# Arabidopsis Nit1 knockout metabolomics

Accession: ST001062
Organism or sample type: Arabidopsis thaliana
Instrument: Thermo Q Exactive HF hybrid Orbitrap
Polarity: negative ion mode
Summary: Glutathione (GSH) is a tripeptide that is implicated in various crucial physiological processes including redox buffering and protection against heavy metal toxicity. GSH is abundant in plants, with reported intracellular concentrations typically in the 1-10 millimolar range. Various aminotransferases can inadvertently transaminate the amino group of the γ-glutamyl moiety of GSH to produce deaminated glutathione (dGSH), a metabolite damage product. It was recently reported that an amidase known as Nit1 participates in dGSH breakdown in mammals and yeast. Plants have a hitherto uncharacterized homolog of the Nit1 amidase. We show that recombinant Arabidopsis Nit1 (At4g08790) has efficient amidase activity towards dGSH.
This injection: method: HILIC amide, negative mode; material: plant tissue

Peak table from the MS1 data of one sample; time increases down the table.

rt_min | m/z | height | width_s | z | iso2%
7.42 | 115.0389 | 4.3e5 | 9 | - | -
7.42 | 174.0764 | 4.2e5 | 4 | - | -
7.42 | 329.0880 | 4.1e5 | 3 | - | -
7.42 | 213.0877 | 3.9e5 | 2 | - | -
7.42 | 189.0592 | 3.3e5 | 5 | - | -
7.42 | 398.1129 | 3.2e5 | 2 | - | -
7.42 | 117.0181 | 3.0e5 | 9 | - | -
7.42 | 237.0437 | 2.7e5 | 2 | - | -
7.42 | 583.1889 | 2.6e5 | 2 | - | -
7.42 | 203.0556 | 8.5e5 | 4 | - | -
7.44 | 87.0075 | 3.4e6 | 10 | 1 | -
7.44 | 179.0674 | 3.2e5 | 11 | - | -
7.44 | 356.1214 | 2.8e5 | 2 | - | -
7.46 | 340.1250 | 3.1e6 | 3 | 1 | -
7.46 | 337.1506 | 3.5e5 | 4 | - | -
7.46 | 144.9224 | 3.5e5 | 18 | - | -
7.47 | 128.0342 | 3.2e6 | 8 | - | -
7.47 | 193.0533 | 2.5e6 | 8 | 1 | 7
7.47 | 373.1177 | 1.7e6 | 6 | - | -
7.47 | 95.0126 | 1.4e6 | 5 | 1 | -
7.47 | 315.0724 | 1.3e6 | 3 | 1 | -
7.47 | 162.0480 | 1.3e6 | 10 | - | -
7.47 | 181.0593 | 1.3e6 | 10 | - | -
7.47 | 202.0715 | 6.2e5 | 7 | - | -
7.47 | 242.0371 | 3.4e5 | 10 | - | -
7.48 | 128.9584 | 2.8e6 | 6 | 1 | -
7.48 | 85.0282 | 2.6e6 | 4 | - | -
7.48 | 129.0182 | 1.8e6 | 3 | - | -
7.48 | 100.9324 | 1.1e6 | 4 | - | -
7.48 | 129.9747 | 7.8e5 | 10 | - | -
7.48 | 160.0065 | 5.8e5 | 2 | 1 | -
7.48 | 340.0710 | 5.6e5 | 2 | - | -
7.48 | 120.0371 | 5.5e5 | 10 | - | -
7.48 | 314.1177 | 3.8e5 | 4 | - | -
7.50 | 341.1091 | 8.7e5 | 3 | 1 | -
7.50 | 358.0994 | 7.6e5 | 4 | - | -
7.50 | 361.0780 | 3.7e5 | 4 | - | -
7.50 | 267.1088 | 2.8e5 | 3 | - | -
7.52 | 61.9958 | 5.7e5 | 4 | - | -
7.52 | 144.0768 | 3.8e5 | 3 | - | -
7.53 | 226.9961 | 1.9e6 | 3 | 1 | 37
7.53 | 191.0191 | 1.6e6 | 13 | 1 | -
7.53 | 299.0773 | 1.4e6 | 3 | 1 | -
7.53 | 100.9324 | 1.1e6 | 3 | - | -
7.53 | 175.0604 | 9.3e5 | 3 | 1 | -
7.53 | 207.0293 | 8.4e5 | 2 | - | -
7.53 | 283.0784 | 8.2e5 | 4 | 1 | -
7.53 | 303.0359 | 7.7e5 | 3 | 1 | -
7.53 | 223.0244 | 7.1e5 | 2 | - | -
7.53 | 501.1621 | 6.1e5 | 2 | - | -
7.53 | 534.0188 | 5.8e5 | 2 | - | -
7.53 | 387.0936 | 4.1e5 | 2 | - | -
7.53 | 88.9868 | 3.9e5 | 2 | - | -
7.53 | 117.0181 | 3.8e5 | 3 | - | -
7.53 | 165.0395 | 3.6e5 | 4 | - | -
7.53 | 330.1043 | 3.6e5 | 4 | - | -
7.53 | 61.9890 | 3.5e5 | 3 | - | -
7.53 | 116.9273 | 3.2e5 | 2 | - | -
7.53 | 231.9316 | 3.0e5 | 2 | - | -
7.53 | 103.0025 | 3.0e5 | 2 | - | -
7.53 | 209.0598 | 2.9e5 | 3 | - | -
7.53 | 479.1409 | 2.8e5 | 3 | - | -
7.54 | 518.0447 | 5.9e5 | 3 | - | -
7.54 | 513.2090 | 3.3e5 | 3 | - | -
7.54 | 511.1841 | 3.3e5 | 3 | - | -
7.54 | 129.0182 | 1.6e6 | 3 | 1 | -
7.54 | 146.9649 | 1.4e6 | 4 | - | -
7.54 | 236.0046 | 1.4e6 | 3 | - | -
7.54 | 128.9584 | 1.2e6 | 2 | - | -
7.54 | 363.1162 | 3.4e5 | 2 | - | -
7.54 | 174.0764 | 3.0e5 | 2 | - | -
7.54 | 208.9855 | 2.8e5 | 3 | - | -
7.54 | 325.0776 | 2.7e5 | 3 | - | -
7.55 | 160.0606 | 2.4e6 | 3 | 1 | -
7.55 | 272.0625 | 2.2e6 | 3 | 1 | -
7.55 | 172.0607 | 1.5e6 | 3 | 1 | -
7.55 | 352.1252 | 1.4e6 | 2 | 1 | -
7.55 | 115.0024 | 9.1e5 | 1 | - | -
7.55 | 539.1625 | 6.2e5 | 2 | - | -
7.55 | 208.0281 | 5.9e5 | 2 | 1 | -
7.55 | 245.0433 | 5.6e5 | 3 | - | -
7.55 | 359.0988 | 5.5e5 | 2 | - | -
7.55 | 368.1200 | 4.8e5 | 3 | - | -
7.55 | 209.0485 | 4.6e5 | 2 | - | -
7.55 | 218.0667 | 3.4e5 | 3 | - | -
7.55 | 360.1304 | 3.2e5 | 1 | - | -
7.55 | 356.1022 | 2.8e5 | 2 | - | -
7.56 | 260.0026 | 3.1e5 | 1 | - | -
7.56 | 91.0024 | 1.8e6 | 9 | 1 | -
7.57 | 85.0282 | 7.7e5 | 2 | - | -
7.59 | 384.9358 | 5.5e5 | 3 | - | -
7.59 | 452.9231 | 4.4e5 | 3 | - | -
7.60 | 87.0075 | 2.9e6 | 3 | - | -
7.60 | 248.9604 | 1.8e6 | 3 | 1 | -
7.60 | 180.9722 | 1.5e6 | 3 | - | -
7.60 | 316.9480 | 1.1e6 | 4 | - | -
7.60 | 184.0584 | 3.2e5 | 3 | - | -
7.60 | 290.9712 | 2.7e5 | 4 | - | -
7.61 | 217.0328 | 2.9e6 | 3 | - | -
7.61 | 504.0292 | 2.3e6 | 4 | 1 | 11
